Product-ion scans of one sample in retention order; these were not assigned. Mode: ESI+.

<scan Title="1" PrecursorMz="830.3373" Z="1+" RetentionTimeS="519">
<Mz>210.0333 247.9973 250.0648 264.0786 267.0669 268.0751 280.0753 286.0865 292.0759 298.0858 310.0856 322.0857 334.0851 335.0936 340.0963 346.0863 348.1008 353.1046 364.0967 376.0963 394.1071 412.1180</Mz>
<h>192 385 436 154 168 822 371 183 334 450 298 1000 166 239 457 417 171 326 189 367 379 243</h>
</scan>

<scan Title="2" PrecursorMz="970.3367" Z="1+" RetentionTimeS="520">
<Mz>248.0379 316.0048 331.0267 333.0422 357.0429 374.0693 375.0527 403.0482 420.0749</Mz>
<h>43 67 1000 99 209 75 203 65 863</h>
</scan>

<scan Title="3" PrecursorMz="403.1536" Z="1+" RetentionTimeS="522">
<Mz>160.0059 182.0278 198.0218 201.0537 214.0531 252.0685 270.0795</Mz>
<h>412 47 1000 58 71 60 80</h>
</scan>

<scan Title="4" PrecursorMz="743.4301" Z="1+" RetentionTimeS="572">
<Mz>101.0707 144.9029 163.0390 185.0916 194.0926 200.1027 201.1236 202.1181 212.1028 230.1129 266.1138 283.1400 283.8885 284.1265 301.1503 313.1505 370.1705 378.1784 396.1873 414.1977 495.2551</Mz>
<h>64 44 56 291 73 390 88 155 521 65 184 1000 50 83 125 173 79 89 872 158 84</h>
</scan>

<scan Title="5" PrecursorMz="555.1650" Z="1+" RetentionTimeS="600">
<Mz>121.0280 267.0643 268.0736 269.0814 271.0586 285.0767 295.0964 299.0913 373.0693 387.0864 388.0941 389.1036 403.1158 415.1180 419.1132 523.1381 555.1650</Mz>
<h>74 41 235 191 42 99 931 991 61 205 343 59 75 170 115 234 1000</h>
</scan>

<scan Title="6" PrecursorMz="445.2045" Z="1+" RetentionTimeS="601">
<Mz>88.0654 236.1134 253.9636 283.0960 313.1629 430.0289 445.2048</Mz>
<h>53 60 55 133 52 52 1000</h>
</scan>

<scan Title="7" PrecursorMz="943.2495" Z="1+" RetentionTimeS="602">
<Mz>153.0181 177.0184 179.0342 191.0339 195.0290 219.0291 249.0400 261.0397 279.0509 297.0635 341.1037 367.0816 449.1254 493.1180 517.1157 601.1389 625.1381</Mz>
<h>1000 76 112 205 121 204 73 111 67 52 277 43 54 76 81 306 42</h>
</scan>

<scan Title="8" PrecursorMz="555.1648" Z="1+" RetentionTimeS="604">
<Mz>121.0281 249.1597 267.0643 268.0731 269.0809 285.0754 295.0963 299.0913 373.0698 387.0873 388.0942 389.1024 403.1205 415.1180 419.1126 523.1396 555.1650</Mz>
<h>62 45 61 292 219 40 739 1000 89 167 302 69 40 170 78 177 788</h>
</scan>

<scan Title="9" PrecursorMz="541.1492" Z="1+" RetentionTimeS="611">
<Mz>121.0280 255.0651 269.0807 295.0965 383.0916 398.1148 415.1181 523.1380</Mz>
<h>43 125 774 1000 250 540 105 98</h>
</scan>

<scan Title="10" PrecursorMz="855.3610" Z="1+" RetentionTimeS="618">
<Mz>233.2348 249.1461 293.1353 311.1450 353.1567 395.1951 397.1471 410.5055 481.2018</Mz>
<h>49 149 404 85 261 44 1000 45 136</h>
</scan>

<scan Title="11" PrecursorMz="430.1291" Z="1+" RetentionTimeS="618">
<Mz>261.0421 269.0807</Mz>
<h>102 1000</h>
</scan>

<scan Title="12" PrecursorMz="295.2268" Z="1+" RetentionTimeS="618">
<Mz>119.0485 147.0437 149.0744 207.0792</Mz>
<h>136 1000 67 53</h>
</scan>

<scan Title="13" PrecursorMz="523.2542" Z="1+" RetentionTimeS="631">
<Mz>199.1478 255.0651 257.1898 269.0806 383.0910 388.0966 398.1142</Mz>
<h>79 218 103 661 361 45 1000</h>
</scan>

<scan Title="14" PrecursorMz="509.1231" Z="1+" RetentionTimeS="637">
<Mz>127.0386 153.0177 171.1070 331.0812 371.0901 373.0704 413.6985 431.4411 509.1226</Mz>
<h>29 74 17 65 62 128 20 20 1000</h>
</scan>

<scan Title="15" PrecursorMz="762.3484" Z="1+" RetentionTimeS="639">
<Mz>231.0434 242.1204 275.2001 324.1992 333.1903 344.1400 345.1483 350.2150 453.2417 525.2598</Mz>
<h>77 218 94 73 44 465 60 249 1000 46</h>
</scan>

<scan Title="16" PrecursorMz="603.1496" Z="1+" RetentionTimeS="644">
<Mz>121.0280 267.0648 269.0796 285.0750 295.0959 391.0807 405.0963 406.1031 415.1177 541.1479</Mz>
<h>339 41 53 365 957 129 1000 66 132 988</h>
</scan>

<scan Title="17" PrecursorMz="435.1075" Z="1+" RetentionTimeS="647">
<Mz>116.8677 122.8594 137.0222 241.0490 266.3110 270.0517 282.0518 403.0834 435.1073</Mz>
<h>24 26 50 158 29 106 134 90 1000</h>
</scan>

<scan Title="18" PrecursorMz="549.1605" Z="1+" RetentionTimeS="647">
<Mz>121.0279 135.0435</Mz>
<h>137 1000</h>
</scan>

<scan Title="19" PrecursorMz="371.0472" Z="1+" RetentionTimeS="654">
<Mz>103.1103 128.0865 130.9914 167.0703 276.0427 340.0044 371.0471</Mz>
<h>46 50 91 59 220 630 1000</h>
</scan>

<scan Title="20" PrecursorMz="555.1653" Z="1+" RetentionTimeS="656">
<Mz>121.0278 255.0643 269.0804 281.0813 283.0598 295.0961 299.0539 299.0898 307.1900 383.0913 398.1148 403.0795 415.1178 537.1488</Mz>
<h>78 241 728 99 46 1000 81 48 49 160 319 42 83 50</h>
</scan>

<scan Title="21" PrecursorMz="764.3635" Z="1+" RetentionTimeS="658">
<Mz>231.0429 242.1206 277.2161 295.2263 309.1880 325.2208 326.2125 335.2037 344.1400 345.1471 352.2303 455.2571 527.2777</Mz>
<h>62 281 160 72 42 43 43 73 521 59 258 1000 80</h>
</scan>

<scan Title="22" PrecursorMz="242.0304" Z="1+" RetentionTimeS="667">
<Mz>127.6370 167.9931 173.5023 173.5213 193.5511 206.0083 219.5023</Mz>
<h>50 1000 408 158 46 56 43</h>
</scan>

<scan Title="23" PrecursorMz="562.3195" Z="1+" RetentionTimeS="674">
<Mz>279.2542 482.3138 500.3165 508.2895 526.2971 544.3082 562.3191</Mz>
<h>18 19 23 46 146 131 1000</h>
</scan>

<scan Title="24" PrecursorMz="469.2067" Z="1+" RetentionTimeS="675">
<Mz>85.0281 163.0749 165.0903 175.0751 177.0910 179.1062 189.0909 193.0860 203.1074 221.1533 227.1062 231.1022 233.1544 245.1538 249.1484 255.1007 263.1639 273.1117 273.1458 287.1639 329.1751 347.1858</Mz>
<h>79 117 91 119 90 341 177 186 85 177 107 114 91 80 1000 118 100 80 94 72 127 73</h>
</scan>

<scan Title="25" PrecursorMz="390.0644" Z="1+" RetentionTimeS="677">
<Mz>153.0181 196.0426 348.0557 372.0551</Mz>
<h>1000 140 51 77</h>
</scan>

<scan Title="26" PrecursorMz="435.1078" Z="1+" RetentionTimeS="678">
<Mz>94.0773 121.0271 201.1654 241.0501 262.1432 270.0532 282.0528 303.0461 384.3793 403.0838 404.8475 410.0683 435.1077</Mz>
<h>35 56 49 157 37 97 140 36 42 102 37 38 1000</h>
</scan>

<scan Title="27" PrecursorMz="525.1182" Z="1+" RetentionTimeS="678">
<Mz>139.0462 169.0259 255.0649 268.9014 271.0601 319.2720 374.0804 399.0865 400.0943 525.1189</Mz>
<h>50 49 784 53 607 50 59 1000 959 792</h>
</scan>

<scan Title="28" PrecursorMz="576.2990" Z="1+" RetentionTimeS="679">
<Mz>225.9367 237.0810 514.2957 540.2780 558.2878 576.2987</Mz>
<h>38 47 94 104 250 1000</h>
</scan>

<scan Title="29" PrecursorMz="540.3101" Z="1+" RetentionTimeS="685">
<Mz>95.0850 118.0857 143.0269 168.0588 184.0883 201.0927 202.1006 231.2090 234.1601 249.2198 277.2152 295.2260 463.2867 478.3097 496.3206</Mz>
<h>49 163 454 257 44 231 101 47 46 50 149 96 251 816 1000</h>
</scan>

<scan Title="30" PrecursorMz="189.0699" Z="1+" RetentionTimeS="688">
<Mz>91.0541 105.0695 107.0489 119.0851 128.0616 133.1010 189.0694</Mz>
<h>60 102 55 48 57 48 1000</h>
</scan>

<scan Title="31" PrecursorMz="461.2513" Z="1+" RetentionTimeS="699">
<Mz>84.8389 95.5584 95.7349 130.6991 173.5086 218.5785 299.0911 326.1097 461.2510</Mz>
<h>40 45 45 40 175 40 250 46 1000</h>
</scan>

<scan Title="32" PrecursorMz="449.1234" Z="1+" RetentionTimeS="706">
<Mz>147.1163 255.0645 282.0515 284.0674 417.0991 449.1229</Mz>
<h>64 122 122 96 74 1000</h>
</scan>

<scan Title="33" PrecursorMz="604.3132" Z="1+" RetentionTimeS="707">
<Mz>89.0544 132.0690 242.1211 243.1245 244.1173 245.1198 271.0425 278.2193 295.0693 305.1409 344.1368 345.1434 346.1388 347.1421 353.2340 355.2352 357.2037 446.4844 457.2548 458.2591 526.8820 561.2738</Mz>
<h>59 62 74 109 196 206 281 67 60 55 73 83 278 290 81 124 1000 54 158 383 73 91</h>
</scan>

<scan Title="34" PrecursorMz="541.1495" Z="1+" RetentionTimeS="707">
<Mz>121.0278 217.1217 255.0647 269.0806 281.0807 383.0915 384.0992 401.1038 403.0805 405.0982 523.1382</Mz>
<h>77 85 395 430 1000 442 370 87 40 47 118</h>
</scan>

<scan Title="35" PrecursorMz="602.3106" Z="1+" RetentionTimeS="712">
<Mz>154.9388 162.0215 224.1097 231.0432 242.1211 249.2216 277.2163 294.2422 308.2050 309.1885 326.2148 334.2202 335.2031 344.1400 352.2307 362.2133 409.2525 437.2481 455.2576 527.2823</Mz>
<h>43 95 64 172 226 42 119 80 88 239 205 188 75 282 475 75 211 100 1000 44</h>
</scan>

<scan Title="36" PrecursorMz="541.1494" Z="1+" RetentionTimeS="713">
<Mz>121.0281 255.0650 269.0807 295.0964 415.1175 421.1279 523.1376</Mz>
<h>929 1000 76 866 63 44 53</h>
</scan>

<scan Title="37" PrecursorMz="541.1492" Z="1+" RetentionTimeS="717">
<Mz>121.0280 255.0648 269.0804 281.0822 295.0962 405.0589 415.1185 523.1398</Mz>
<h>963 1000 71 43 903 45 59 70</h>
</scan>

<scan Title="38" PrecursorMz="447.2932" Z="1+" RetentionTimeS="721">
<Mz>118.0287 285.0754 285.1120 447.2927</Mz>
<h>31 172 472 1000</h>
</scan>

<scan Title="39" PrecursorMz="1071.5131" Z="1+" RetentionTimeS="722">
<Mz>299.1978 461.2506 503.2610 547.2513</Mz>
<h>98 128 1000 794</h>
</scan>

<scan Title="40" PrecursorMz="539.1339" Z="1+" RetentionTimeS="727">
<Mz>91.0007 108.9075 226.9431 255.0647 259.2024 269.0811 285.0756 313.9853 399.0861 400.0942 539.1327</Mz>
<h>42 47 50 558 50 49 932 45 1000 814 486</h>
</scan>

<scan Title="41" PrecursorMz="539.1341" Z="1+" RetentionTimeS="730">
<Mz>269.0808 271.0603 399.0265 399.0862 400.0939 539.1320</Mz>
<h>1000 257 47 948 756 391</h>
</scan>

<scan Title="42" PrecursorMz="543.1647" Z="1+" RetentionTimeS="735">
<Mz>255.0650 281.0808 407.1126 417.1335</Mz>
<h>1000 823 62 231</h>
</scan>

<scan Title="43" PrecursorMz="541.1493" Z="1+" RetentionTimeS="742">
<Mz>121.0279 255.0642 269.0481 269.0807 269.1120 281.0807 383.0907 421.1307</Mz>
<h>958 89 64 1000 65 861 42 58</h>
</scan>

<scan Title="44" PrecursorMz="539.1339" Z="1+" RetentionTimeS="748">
<Mz>201.2591 255.0663 269.0819 271.0610 285.0772 287.7384 399.0885 400.0963 418.4911 539.1355</Mz>
<h>47 249 589 127 457 49 1000 857 53 473</h>
</scan>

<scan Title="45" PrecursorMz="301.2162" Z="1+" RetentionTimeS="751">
<Mz>106.0254 162.9728 204.1542 204.1743 227.1847 230.1887 232.2057</Mz>
<h>44 53 81 1000 47 45 86</h>
</scan>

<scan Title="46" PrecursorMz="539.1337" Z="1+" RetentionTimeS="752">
<Mz>150.0768 255.0640 269.0806 271.0597 285.0756 399.0864 400.0945 400.1470 539.1335</Mz>
<h>41 65 1000 185 65 893 770 59 434</h>
</scan>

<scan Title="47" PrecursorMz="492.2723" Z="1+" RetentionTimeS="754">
<Mz>126.0212 142.8965 273.8072 302.2484 318.6834 320.2582 339.3690 426.6862 483.7922</Mz>
<h>56 56 55 235 57 1000 73 65 55</h>
</scan>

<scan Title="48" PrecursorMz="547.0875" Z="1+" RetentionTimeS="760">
<Mz>132.0836 147.0441 207.1398 257.0445 263.0549 547.0873</Mz>
<h>66 76 57 219 1000 726</h>
</scan>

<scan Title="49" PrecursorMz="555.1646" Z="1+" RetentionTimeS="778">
<Mz>121.0279 269.0806 295.0964 415.1184</Mz>
<h>434 1000 878 59</h>
</scan>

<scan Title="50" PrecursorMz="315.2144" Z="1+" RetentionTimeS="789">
<Mz>218.1901 246.2215</Mz>
<h>1000 114</h>
</scan>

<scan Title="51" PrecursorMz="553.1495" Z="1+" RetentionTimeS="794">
<Mz>255.0639 269.0805 285.0751 298.2881 299.0911 399.0870 413.1018 414.1098 553.1486</Mz>
<h>91 510 138 40 571 66 1000 819 439</h>
</scan>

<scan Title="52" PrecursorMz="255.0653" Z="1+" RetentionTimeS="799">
<Mz>92.7949 129.4523 152.7218 173.4985 173.5182 183.3113 245.9309 255.0647</Mz>
<h>36 33 33 155 175 37 38 1000</h>
</scan>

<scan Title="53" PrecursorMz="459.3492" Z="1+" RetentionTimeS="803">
<Mz>100.6671 105.7529 133.6149 148.5172 173.5101 183.6178 198.8869 241.1688 247.7597</Mz>
<h>50 46 52 105 150 49 54 1000 53</h>
</scan>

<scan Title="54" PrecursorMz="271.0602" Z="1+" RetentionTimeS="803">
<Mz>120.0412 271.0599</Mz>
<h>29 1000</h>
</scan>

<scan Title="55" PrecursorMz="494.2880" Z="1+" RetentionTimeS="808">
<Mz>226.9042 304.2634 322.2740 389.6828</Mz>
<h>42 246 1000 49</h>
</scan>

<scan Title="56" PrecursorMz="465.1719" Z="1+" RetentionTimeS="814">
<Mz>213.1514 260.7318 337.0236 393.0862</Mz>
<h>45 43 995 1000</h>
</scan>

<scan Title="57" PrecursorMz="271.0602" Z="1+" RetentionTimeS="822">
<Mz>149.9029 159.1702 159.1928 230.2104 271.0598</Mz>
<h>27 32 30 29 1000</h>
</scan>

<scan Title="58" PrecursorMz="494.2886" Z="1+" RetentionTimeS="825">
<Mz>196.1336 304.2637 322.2334 322.2739</Mz>
<h>51 141 55 1000</h>
</scan>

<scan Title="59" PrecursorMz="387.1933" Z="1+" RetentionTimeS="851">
<Mz>83.0487 175.0153 227.0470 231.0784 275.0683 331.1317</Mz>
<h>71 1000 80 106 252 434</h>
</scan>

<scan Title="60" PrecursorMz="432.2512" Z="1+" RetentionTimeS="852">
<Mz>175.0154 231.0782 275.0681 331.1305</Mz>
<h>249 102 144 1000</h>
</scan>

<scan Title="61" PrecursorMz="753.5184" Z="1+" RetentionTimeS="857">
<Mz>376.2593 377.2625 378.2652 379.2677</Mz>
<h>463 1000 969 427</h>
</scan>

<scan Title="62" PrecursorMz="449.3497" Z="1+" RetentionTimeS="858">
<Mz>237.8670 293.1867 302.1859 376.2592</Mz>
<h>44 60 69 1000</h>
</scan>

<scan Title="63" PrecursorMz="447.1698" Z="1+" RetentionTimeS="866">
<Mz>83.0487 161.0357 225.0431 243.0391 259.0123 284.7531 285.0749 335.0443 341.8169 391.1075</Mz>
<h>94 56 79 50 234 49 52 710 53 1000</h>
</scan>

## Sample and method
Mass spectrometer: Orbitrap Fusion
Method: HSS T3 reversed-phase LC, positive ESI, Orbitrap Fusion
Run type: pooled QC
Title: Sorghum Root Metabolomics
